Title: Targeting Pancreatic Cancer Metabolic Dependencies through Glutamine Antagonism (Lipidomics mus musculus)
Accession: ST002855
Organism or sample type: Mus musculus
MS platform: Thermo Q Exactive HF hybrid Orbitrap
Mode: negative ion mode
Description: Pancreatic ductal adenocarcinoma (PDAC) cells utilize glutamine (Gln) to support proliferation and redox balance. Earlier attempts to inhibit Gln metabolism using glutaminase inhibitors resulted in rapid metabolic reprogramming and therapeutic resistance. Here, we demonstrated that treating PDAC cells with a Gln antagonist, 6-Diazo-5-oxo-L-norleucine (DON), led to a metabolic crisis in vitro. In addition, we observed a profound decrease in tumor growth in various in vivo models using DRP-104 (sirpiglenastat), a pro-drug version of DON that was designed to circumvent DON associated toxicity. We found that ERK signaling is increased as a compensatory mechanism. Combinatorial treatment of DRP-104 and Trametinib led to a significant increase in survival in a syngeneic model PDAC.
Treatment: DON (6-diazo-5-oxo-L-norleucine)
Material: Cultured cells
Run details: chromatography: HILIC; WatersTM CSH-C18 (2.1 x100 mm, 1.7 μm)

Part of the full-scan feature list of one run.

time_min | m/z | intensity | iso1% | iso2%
17.83 | 849.6740 | 1.0e4 | - | -
17.83 | 868.6376 | 8.5e3 | - | -
17.83 | 949.8087 | 8.2e3 | - | -
17.83 | 607.5678 | 6.4e3 | - | -
17.85 | 419.2392 | 4.3e4 | - | -
17.85 | 633.5833 | 7.1e3 | - | -
17.87 | 535.5461 | 1.5e4 | - | -
17.87 | 539.5046 | 1.1e4 | - | -
17.89 | 794.7617 | 3.9e4 | 48 | -
17.89 | 435.3147 | 2.0e4 | - | -
17.89 | 797.7364 | 2.0e4 | - | -
17.89 | 838.7880 | 1.9e4 | - | -
17.89 | 841.7627 | 1.3e4 | - | -
17.89 | 1118.8667 | 6.7e3 | - | -
17.89 | 435.1701 | 6.0e3 | - | -
17.94 | 920.7139 | 1.6e4 | - | -
17.94 | 623.5986 | 1.0e4 | - | -
17.94 | 635.5989 | 7.6e3 | - | -
17.94 | 806.7620 | 7.3e3 | - | -
17.96 | 833.6581 | 1.8e4 | - | -
17.96 | 790.6140 | 1.1e4 | - | -
17.96 | 505.1759 | 6.4e3 | - | -
17.96 | 938.7039 | 6.1e3 | - | -
17.98 | 847.6714 | 3.5e4 | 63 | -
17.98 | 673.4185 | 1.2e4 | - | -
17.98 | 657.5862 | 1.1e4 | - | -
17.98 | 787.5051 | 8.0e3 | - | -
18.00 | 465.3245 | 3.3e4 | - | -
18.00 | 443.9726 | 6.8e3 | - | -
18.02 | 391.4277 | 1.6e4 | - | -
18.02 | 612.3946 | 1.5e4 | - | -
18.02 | 953.6486 | 1.1e4 | - | -
18.02 | 555.4034 | 6.2e3 | - | -
18.04 | 832.6610 | 4.2e4 | - | -
18.04 | 367.3580 | 2.6e4 | - | -
18.04 | 808.7773 | 1.9e4 | - | -
18.04 | 395.1943 | 1.3e4 | - | -
18.04 | 621.4587 | 9.3e3 | - | -
18.04 | 787.6502 | 9.0e3 | - | -
18.04 | 549.5619 | 8.5e3 | - | -
18.04 | 505.2295 | 6.2e3 | - | -
18.08 | 789.6114 | 2.1e4 | - | -
18.08 | 533.4062 | 1.7e4 | - | -
18.08 | 373.2780 | 1.4e4 | - | -
18.08 | 892.7255 | 1.3e4 | - | -
18.08 | 918.7416 | 1.2e4 | - | -
18.08 | 649.6147 | 1.1e4 | - | -
18.08 | 405.9777 | 7.3e3 | - | -
18.08 | 571.3391 | 7.2e3 | - | -
18.10 | 394.2881 | 3.2e4 | - | -
18.10 | 861.6870 | 2.6e4 | 73 | -
18.10 | 744.4558 | 1.4e4 | - | -
18.10 | 391.4232 | 1.2e4 | - | -
18.10 | 563.5775 | 7.9e3 | - | -
18.10 | 1206.9459 | 7.5e3 | - | -
18.10 | 697.4384 | 6.9e3 | - | -
18.10 | 353.0028 | 6.2e3 | - | -
18.12 | 637.6147 | 7.7e3 | - | -
18.12 | 879.6660 | 7.3e3 | - | -
18.15 | 940.7831 | 4.0e4 | 81 | 38
18.15 | 913.7645 | 3.9e4 | - | -
18.15 | 923.7934 | 2.8e4 | - | -
18.15 | 951.6464 | 2.7e4 | 74 | -
18.15 | 624.5771 | 1.5e4 | - | -
18.15 | 405.3037 | 1.5e4 | - | -
18.15 | 383.1749 | 1.1e4 | - | -
18.15 | 965.8036 | 1.1e4 | 65 | -
18.15 | 647.5990 | 8.6e3 | - | -
18.15 | 511.4730 | 7.8e3 | - | -
18.15 | 684.4343 | 7.0e3 | - | -
18.17 | 391.1495 | 1.6e4 | - | -
18.17 | 447.3503 | 1.1e4 | - | -
18.17 | 630.5581 | 7.8e3 | - | -
18.17 | 516.4269 | 6.1e3 | - | -
18.19 | 822.7930 | 2.5e4 | - | -
18.19 | 579.4117 | 8.5e3 | - | -
18.19 | 434.2159 | 8.3e3 | - | -
18.19 | 598.5167 | 6.1e3 | - | -
18.21 | 801.6660 | 9.8e3 | - | -
18.21 | 461.3668 | 8.3e3 | - | -
18.21 | 363.2517 | 6.6e3 | - | -
18.23 | 360.1874 | 1.6e4 | - | -
18.23 | 473.2187 | 1.4e4 | - | -
18.23 | 876.7070 | 7.8e3 | - | -
18.23 | 655.3926 | 6.8e3 | - | -
18.23 | 428.3381 | 6.7e3 | - | -
18.23 | 505.5756 | 6.7e3 | - | -
18.25 | 831.6586 | 6.2e4 | - | -
18.25 | 381.1660 | 2.9e4 | - | -
18.25 | 614.3917 | 1.1e4 | 42 | -
18.25 | 696.3160 | 1.1e4 | - | -
18.25 | 528.4270 | 8.3e3 | - | -
18.25 | 487.2854 | 8.0e3 | - | -
18.28 | 479.2651 | 1.1e4 | - | -
18.28 | 571.3391 | 8.4e3 | - | -
18.28 | 677.6460 | 8.2e3 | - | -
18.28 | 944.8662 | 8.2e3 | - | -
18.28 | 703.7348 | 7.8e3 | - | -
18.28 | 374.3178 | 7.4e3 | - | -
18.30 | 487.2266 | 1.8e4 | - | -
18.30 | 370.2444 | 1.1e4 | - | -
18.30 | 651.6304 | 7.4e3 | - | -
18.30 | 369.3009 | 6.9e3 | - | -
18.30 | 509.1742 | 6.2e3 | - | -
18.32 | 508.3739 | 2.1e4 | - | -
18.32 | 453.3044 | 1.9e4 | - | -
18.32 | 539.3379 | 9.9e3 | - | -
18.32 | 384.1406 | 7.5e3 | - | -
18.32 | 395.2662 | 7.2e3 | - | -
18.32 | 389.1116 | 7.0e3 | - | -
18.32 | 541.1647 | 7.0e3 | - | -
18.32 | 483.3275 | 7.0e3 | - | -
18.34 | 946.7726 | 1.7e4 | - | -
18.34 | 1040.7098 | 9.4e3 | - | -
18.34 | 675.6304 | 8.5e3 | - | -
18.34 | 652.6087 | 8.2e3 | - | -
18.34 | 404.3103 | 8.0e3 | - | -
18.34 | 980.6867 | 6.4e3 | - | -
18.36 | 507.3803 | 4.2e4 | - | -
18.36 | 919.7114 | 1.9e4 | - | -
18.36 | 920.7572 | 1.8e4 | - | -
18.36 | 357.1216 | 1.3e4 | - | -
18.39 | 994.6957 | 2.4e4 | - | -
18.39 | 663.6305 | 7.9e3 | - | -
18.39 | 391.2084 | 7.8e3 | - | -
18.39 | 1108.8259 | 7.2e3 | - | -
18.39 | 1082.7567 | 7.0e3 | 105 | -
18.39 | 490.2013 | 6.0e3 | - | -
18.41 | 968.8150 | 3.9e4 | 66 | -
18.41 | 941.7928 | 2.4e4 | 70 | 55
18.41 | 951.8245 | 1.7e4 | 78 | -
18.41 | 501.1346 | 1.3e4 | - | -
18.41 | 665.6461 | 8.9e3 | - | -
18.41 | 921.7141 | 7.3e3 | - | -
18.41 | 905.6955 | 7.2e3 | - | -
18.41 | 534.4094 | 6.8e3 | - | -
18.41 | 996.6977 | 6.8e3 | - | -
18.41 | 438.2892 | 6.3e3 | - | -
18.41 | 531.4692 | 6.0e3 | - | -
18.43 | 381.1132 | 1.4e4 | - | -
18.43 | 370.1695 | 1.3e4 | - | -
18.43 | 1223.9144 | 1.2e4 | 64 | -
18.43 | 895.6825 | 1.1e4 | - | -
18.43 | 679.6616 | 7.7e3 | - | -
18.43 | 987.7918 | 7.6e3 | - | -
18.43 | 993.8352 | 7.1e3 | - | -
18.45 | 381.3738 | 1.4e4 | - | -
18.45 | 425.1031 | 1.1e4 | - | -
18.45 | 363.2574 | 1.0e4 | - | -
18.45 | 477.1978 | 9.9e3 | - | -
18.45 | 405.9777 | 6.6e3 | - | -
18.45 | 1020.8204 | 6.5e3 | - | -
18.45 | 423.1236 | 6.1e3 | - | -
18.48 | 446.3576 | 1.7e4 | - | -
18.48 | 466.3278 | 9.9e3 | - | -
18.48 | 359.1549 | 9.5e3 | - | -
18.50 | 459.3269 | 1.5e4 | - | -
18.50 | 596.5459 | 1.2e4 | - | -
18.50 | 420.2425 | 1.1e4 | - | -
18.50 | 554.3705 | 8.3e3 | - | -
18.50 | 414.1472 | 7.9e3 | - | -
18.50 | 910.6845 | 7.5e3 | - | -
18.52 | 391.1741 | 4.1e4 | - | -
18.52 | 465.3331 | 1.9e4 | - | -
18.52 | 477.3437 | 1.1e4 | - | -
18.52 | 938.7037 | 6.3e3 | - | -
18.54 | 507.3716 | 5.6e4 | - | -
18.54 | 993.6935 | 2.7e4 | - | -
18.54 | 435.3322 | 2.1e4 | - | -
18.54 | 1019.8183 | 1.5e4 | - | -
18.54 | 395.2430 | 1.0e4 | - | -
18.54 | 375.1789 | 1.0e4 | - | -
18.54 | 878.7462 | 1.0e4 | - | -
18.54 | 484.2135 | 8.4e3 | - | -
18.54 | 476.1514 | 7.6e3 | - | -
18.54 | 927.6257 | 7.4e3 | - | -
18.54 | 488.3172 | 6.8e3 | - | -
18.56 | 873.7055 | 4.7e4 | 69 | -
18.56 | 435.3410 | 2.0e4 | - | -
18.56 | 961.7583 | 7.8e3 | - | -
18.56 | 517.1292 | 6.7e3 | - | -
18.58 | 407.1874 | 1.9e4 | 26 | -
18.58 | 593.1610 | 1.7e4 | - | -
18.58 | 503.1491 | 9.6e3 | - | -
18.58 | 909.6823 | 8.3e3 | - | -
18.58 | 413.2702 | 7.2e3 | - | -
18.58 | 398.1114 | 7.1e3 | - | -
18.58 | 353.2314 | 6.4e3 | - | -
18.60 | 391.1527 | 1.6e4 | - | -
18.60 | 417.3044 | 1.0e4 | - | -
18.60 | 560.2480 | 1.0e4 | - | -
18.60 | 1181.8677 | 7.4e3 | - | -
18.60 | 505.1727 | 6.8e3 | - | -
18.60 | 409.4051 | 6.6e3 | - | -
18.60 | 1119.8693 | 6.3e3 | - | -
18.63 | 357.2831 | 3.7e4 | - | -
18.63 | 691.6616 | 8.7e3 | - | -
18.63 | 404.3102 | 7.4e3 | - | -
18.65 | 495.2254 | 1.4e4 | - | -
18.65 | 407.2835 | 1.2e4 | - | -
18.65 | 1135.9072 | 7.0e3 | - | -
18.65 | 1101.8782 | 6.4e3 | - | -
18.67 | 993.8717 | 5.7e4 | 59 | -
18.67 | 353.3425 | 1.2e4 | - | -
18.67 | 421.2992 | 9.1e3 | - | -
18.67 | 534.2846 | 7.9e3 | - | -
18.67 | 511.1493 | 7.4e3 | - | -
18.67 | 415.0922 | 6.6e3 | - | -
18.67 | 488.2301 | 6.6e3 | - | -
18.67 | 1029.8391 | 6.6e3 | 77 | -
18.67 | 523.2564 | 6.2e3 | - | -
18.67 | 361.9695 | 6.1e3 | - | -
18.69 | 373.3143 | 2.7e4 | - | -
18.69 | 595.5424 | 2.6e4 | - | -
18.69 | 358.2867 | 8.9e3 | - | -
18.69 | 705.6776 | 6.9e3 | - | -
18.69 | 505.5786 | 6.4e3 | - | -
18.71 | 397.1078 | 2.1e4 | - | -
18.71 | 533.4555 | 1.2e4 | - | -
18.71 | 379.1562 | 1.1e4 | - | -
18.71 | 452.1070 | 7.9e3 | - | -
18.71 | 368.3614 | 7.4e3 | - | -
18.71 | 489.3012 | 7.3e3 | - | -
18.71 | 1119.8987 | 6.7e3 | - | -
18.73 | 394.1480 | 4.5e4 | - | -
18.73 | 362.1587 | 3.8e4 | 23 | -
18.73 | 367.1293 | 2.6e4 | - | -
18.73 | 695.3127 | 2.2e4 | - | -
18.73 | 421.2034 | 1.3e4 | - | -
18.73 | 1004.8118 | 1.2e4 | - | -
18.73 | 378.1535 | 1.0e4 | - | -
18.73 | 398.1691 | 9.0e3 | - | -
18.73 | 437.1905 | 8.7e3 | - | -
18.73 | 381.1787 | 7.1e3 | - | -
18.73 | 426.2006 | 6.7e3 | - | -
18.73 | 555.4033 | 6.6e3 | - | -
18.73 | 461.3669 | 6.4e3 | - | -
18.73 | 693.6771 | 6.1e3 | - | -
18.76 | 995.6958 | 1.1e4 | - | -
18.76 | 397.1585 | 8.7e3 | - | -
18.76 | 1180.8654 | 8.3e3 | - | -
18.76 | 449.1327 | 6.8e3 | - | -
18.78 | 417.3222 | 4.3e4 | - | -
18.78 | 623.5738 | 3.2e4 | - | -
18.78 | 906.7778 | 1.7e4 | - | -
18.78 | 875.7064 | 1.4e4 | - | -
18.78 | 391.1535 | 1.3e4 | - | -
18.78 | 880.7622 | 9.8e3 | - | -
18.78 | 372.9719 | 8.2e3 | - | -
18.78 | 473.2104 | 7.9e3 | - | -
18.78 | 586.3273 | 7.5e3 | - | -
18.78 | 504.2171 | 7.3e3 | - | -
18.78 | 353.2004 | 6.4e3 | - | -
18.80 | 377.1581 | 1.8e4 | - | -
18.80 | 535.3676 | 1.4e4 | - | -
18.80 | 937.7299 | 1.1e4 | - | -
18.80 | 423.4210 | 8.8e3 | - | -
18.80 | 987.7923 | 8.1e3 | 82 | -
18.80 | 1005.7645 | 6.7e3 | 79 | -
18.82 | 389.2912 | 1.7e4 | - | -
18.82 | 1055.8726 | 1.6e4 | - | -
18.82 | 1118.8986 | 1.5e4 | - | -
18.82 | 459.1614 | 9.8e3 | - | -
18.82 | 407.1689 | 6.4e3 | - | -
18.82 | 522.2974 | 6.0e3 | - | -
18.84 | 616.5425 | 3.0e4 | - | -
18.84 | 422.2137 | 1.6e4 | - | -
18.84 | 790.4048 | 1.6e4 | - | -
18.84 | 629.5550 | 1.5e4 | - | -
18.84 | 1091.8536 | 1.5e4 | - | -
18.84 | 1134.9068 | 1.3e4 | - | -
18.84 | 374.8797 | 1.2e4 | - | -
18.84 | 561.4868 | 1.2e4 | - | -
18.84 | 789.4107 | 1.2e4 | - | -
18.84 | 407.8164 | 1.1e4 | - | -
18.84 | 1014.8285 | 1.1e4 | - | -
18.84 | 594.1648 | 8.2e3 | - | -
18.84 | 1093.8540 | 7.8e3 | - | -
18.84 | 719.6931 | 6.8e3 | - | -
18.84 | 471.3804 | 6.7e3 | - | -
18.84 | 517.1292 | 6.0e3 | - | -
18.87 | 393.2946 | 3.6e4 | - | -
18.87 | 1075.8505 | 2.9e4 | - | -
18.87 | 552.1205 | 1.8e4 | - | -
18.87 | 369.1267 | 1.7e4 | - | -
18.87 | 418.3255 | 1.2e4 | - | -
18.87 | 395.1514 | 9.1e3 | - | -
18.87 | 459.8577 | 9.0e3 | - | -
18.87 | 469.3182 | 8.7e3 | - | -
18.87 | 492.7942 | 7.9e3 | - | -
18.87 | 707.6932 | 6.8e3 | - | -
18.87 | 1049.8026 | 6.3e3 | - | -
18.89 | 365.2333 | 2.2e4 | 27 | -
18.89 | 1056.8750 | 1.3e4 | - | -
18.89 | 436.2294 | 7.5e3 | - | -
18.89 | 420.1172 | 7.1e3 | - | -
18.89 | 436.3355 | 6.4e3 | - | -
18.89 | 401.8988 | 6.3e3 | - | -
18.91 | 405.2233 | 3.0e4 | 26 | -
18.91 | 424.1776 | 1.8e4 | - | -
18.91 | 1133.9040 | 1.3e4 | - | -
18.91 | 507.1464 | 1.0e4 | - | -
18.91 | 1109.8601 | 9.2e3 | - | -
18.91 | 441.2874 | 8.0e3 | - | -
18.91 | 401.3020 | 7.5e3 | - | -
18.91 | 981.7643 | 6.6e3 | - | -
18.91 | 541.1646 | 6.2e3 | - | -
18.93 | 588.5113 | 3.4e4 | - | -
18.93 | 396.1459 | 2.5e4 | - | -
18.93 | 788.4080 | 2.0e4 | - | -
18.93 | 367.1501 | 1.9e4 | - | -
18.93 | 450.2449 | 1.4e4 | - | -
18.93 | 432.8383 | 1.3e4 | - | -
18.93 | 405.2677 | 1.2e4 | - | -
18.93 | 409.2911 | 1.1e4 | - | -
18.93 | 506.1478 | 1.1e4 | - | -
18.93 | 1076.8201 | 1.0e4 | 74 | -
18.93 | 389.2731 | 1.0e4 | - | -
18.93 | 378.8005 | 8.3e3 | - | -
18.93 | 1205.9435 | 8.3e3 | 83 | -
18.93 | 621.4592 | 7.7e3 | - | -
18.93 | 353.2314 | 6.4e3 | - | -
18.95 | 410.1619 | 2.6e4 | - | -
18.95 | 651.6054 | 1.5e4 | - | -
18.95 | 351.1813 | 1.4e4 | - | -
18.95 | 451.2853 | 1.4e4 | - | -
18.95 | 1222.9123 | 1.2e4 | - | -
18.95 | 1013.8257 | 1.1e4 | - | -
18.95 | 465.7749 | 8.8e3 | - | -
18.95 | 505.1472 | 8.1e3 | - | -
18.95 | 401.1432 | 7.6e3 | - | -
18.95 | 382.1307 | 7.4e3 | - | -
18.95 | 787.5052 | 6.8e3 | - | -
18.95 | 381.2626 | 6.6e3 | - | -
18.95 | 369.9973 | 6.6e3 | - | -
18.95 | 463.7780 | 6.2e3 | - | -
18.97 | 1073.8469 | 6.4e4 | 87 | -
18.97 | 641.4461 | 5.7e4 | 43 | -
18.97 | 977.7630 | 4.6e4 | 74 | 64
18.97 | 494.2217 | 2.5e4 | - | -
18.97 | 1004.7820 | 2.3e4 | 79 | -
18.97 | 509.1469 | 1.5e4 | - | -
18.97 | 391.1487 | 1.5e4 | - | -
18.97 | 383.1430 | 1.4e4 | - | -
18.97 | 609.4561 | 1.3e4 | - | -
18.97 | 1076.8504 | 1.2e4 | - | -
18.97 | 1118.8665 | 1.2e4 | 91 | -
18.97 | 1092.8559 | 1.2e4 | - | -
18.97 | 547.4223 | 1.1e4 | - | -
18.97 | 1137.8805 | 1.0e4 | - | -
18.97 | 1043.8549 | 1.0e4 | 80 | -
18.97 | 405.8195 | 1.0e4 | - | -
18.97 | 697.4399 | 9.3e3 | - | -
18.97 | 791.4083 | 9.2e3 | - | -
18.97 | 1110.8622 | 8.7e3 | 85 | -
18.97 | 963.7198 | 8.6e3 | 77 | -
18.97 | 508.1482 | 8.5e3 | - | -
18.97 | 1057.8758 | 7.3e3 | - | -
18.97 | 434.8353 | 7.2e3 | - | -
18.97 | 366.9151 | 7.0e3 | - | -
18.97 | 1136.8782 | 6.4e3 | - | -
18.97 | 545.3881 | 6.3e3 | - | -
18.97 | 623.4355 | 6.0e3 | - | -
19.02 | 422.9321 | 3.1e4 | - | -
19.02 | 418.9378 | 1.2e4 | - | -
19.06 | 479.3861 | 7.1e3 | - | -
19.11 | 366.2037 | 1.6e4 | - | -
19.11 | 399.2503 | 1.6e4 | - | -
19.11 | 400.2456 | 1.3e4 | - | -
19.11 | 356.2195 | 1.3e4 | - | -
19.11 | 398.2299 | 1.3e4 | - | -
19.11 | 354.2038 | 1.2e4 | - | -
19.11 | 398.1936 | 1.2e4 | - | -
19.11 | 412.2458 | 1.2e4 | - | -
19.11 | 381.2035 | 1.2e4 | - | -
19.11 | 369.2034 | 1.2e4 | - | -
19.11 | 384.2145 | 1.1e4 | - | -
19.11 | 380.2194 | 1.1e4 | - | -
19.11 | 368.2193 | 1.1e4 | - | -
19.11 | 378.2039 | 1.1e4 | 40 | -
19.11 | 395.2191 | 1.0e4 | - | -
19.11 | 356.2083 | 1.0e4 | - | -
19.11 | 351.1930 | 1.0e4 | - | -
19.11 | 358.1987 | 1.0e4 | - | -
19.11 | 424.2460 | 9.8e3 | - | -
19.11 | 428.2406 | 9.7e3 | - | -
19.11 | 367.2241 | 8.9e3 | - | -
19.11 | 352.1881 | 8.6e3 | - | -
19.11 | 413.2661 | 8.4e3 | - | -
19.11 | 410.2302 | 8.3e3 | - | -
19.11 | 442.2562 | 7.6e3 | - | -
19.11 | 365.2084 | 7.6e3 | - | -
19.11 | 364.1884 | 7.6e3 | - | -
19.11 | 422.2303 | 7.6e3 | - | -
19.11 | 409.2351 | 7.5e3 | - | -
19.11 | 436.2458 | 7.4e3 | - | -
19.11 | 451.2564 | 7.3e3 | - | -
19.11 | 412.2095 | 7.2e3 | - | -
19.11 | 382.2351 | 7.2e3 | - | -
19.11 | 439.2457 | 7.1e3 | - | -
